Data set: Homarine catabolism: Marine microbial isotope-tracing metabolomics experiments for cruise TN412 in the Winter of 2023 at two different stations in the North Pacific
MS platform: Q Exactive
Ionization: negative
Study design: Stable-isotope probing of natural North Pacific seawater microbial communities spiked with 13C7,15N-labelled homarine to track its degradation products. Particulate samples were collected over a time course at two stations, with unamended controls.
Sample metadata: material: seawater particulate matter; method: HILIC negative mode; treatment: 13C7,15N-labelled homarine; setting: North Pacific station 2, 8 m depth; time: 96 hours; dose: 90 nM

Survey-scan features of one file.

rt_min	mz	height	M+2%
10.43	214.937	9.8e4	-
10.43	129.018	5.0e4	-
10.44	212.940	1.1e5	-
10.44	268.801	5.4e4	-
10.46	133.886	2.1e5	-
10.46	232.924	8.6e4	-
10.46	188.057	5.0e4	-
10.46	245.114	5.0e4	-
10.47	155.011	5.0e4	-
10.49	199.037	5.2e5	-
10.49	292.961	4.8e4	-
10.49	258.921	4.5e4	-
10.52	76.987	2.7e5	-
10.52	127.050	8.5e4	-
10.53	96.921	3.2e5	-
10.56	246.057	2.8e5	-
10.56	270.112	1.5e5	-
10.56	234.134	6.2e4	-
10.56	272.109	4.9e4	-
10.58	133.886	2.3e5	-
10.58	306.088	5.3e4	-
10.59	110.925	4.4e5	-
10.59	164.038	1.2e5	-
10.59	148.062	5.1e4	-
10.61	120.056	4.0e5	-
10.61	89.013	1.4e5	-
10.61	187.061	1.2e5	-
10.61	107.037	6.4e4	-
10.61	213.089	5.4e4	-
10.61	61.036	4.7e4	-
10.66	110.925	4.7e5	-
10.69	160.841	2.5e5	-
10.69	162.838	2.4e5	-
10.75	70.945	4.3e5	-
10.76	61.017	9.9e4	-
10.78	109.040	4.3e5	-
10.80	112.998	1.1e5	-
10.81	250.049	4.9e4	-
10.83	292.070	1.7e5	-
10.84	167.012	3.9e5	-
10.86	247.040	7.8e4	-
10.87	160.841	2.5e5	-
10.87	162.838	1.9e5	-
10.87	155.001	1.0e5	-
10.87	167.020	9.2e4	-
10.89	181.071	2.2e5	-
10.89	163.024	4.8e4	-
10.92	89.968	1.1e5	-
10.92	112.984	1.0e5	-
10.92	304.987	9.2e4	-
10.93	606.986	6.2e4	-
10.95	149.045	4.6e5	-
10.95	338.966	4.3e5	84
10.95	549.040	1.2e5	52
10.95	303.002	1.1e5	-
10.95	342.960	9.4e4	-
10.95	608.984	8.3e4	-
10.95	152.995	7.4e4	-
10.95	129.018	6.0e4	-
10.95	491.094	4.8e4	-
10.96	109.040	4.2e5	-
10.96	302.989	1.7e5	-
10.96	78.958	6.3e4	-
10.96	171.006	5.2e4	-
10.98	248.053	2.1e5	-
11.01	172.028	6.5e4	-
11.01	160.061	6.5e4	-
11.01	215.009	6.4e4	-
11.01	123.948	6.2e4	-
11.03	157.010	7.7e4	-
11.03	167.078	5.0e4	-
11.04	203.056	1.1e5	-
11.04	303.980	5.1e4	-
11.06	195.976	2.5e5	-
11.06	197.973	1.2e5	-
11.06	144.969	1.0e5	-
11.06	113.923	7.0e4	-
11.06	125.945	6.3e4	-
11.06	329.483	5.7e4	-
11.06	108.919	5.5e4	-
11.06	354.986	4.5e4	-
11.07	250.976	4.6e4	-
11.09	142.972	2.9e5	-
11.09	193.978	2.0e5	-
11.09	184.007	1.9e5	-
11.09	89.968	1.9e5	-
11.09	112.998	1.0e5	-
11.09	199.004	6.1e4	-
11.09	301.983	5.9e4	-
11.10	140.975	2.9e5	-
11.10	87.971	2.8e5	-
11.10	74.939	2.3e5	-
11.10	106.922	5.0e4	-
11.12	162.838	1.1e5	-
11.12	160.841	9.9e4	-
11.14	191.019	8.1e4	-
11.15	126.903	1.9e5	-
11.17	144.869	4.7e5	-
11.17	117.018	1.7e5	-
11.17	114.919	1.4e5	-
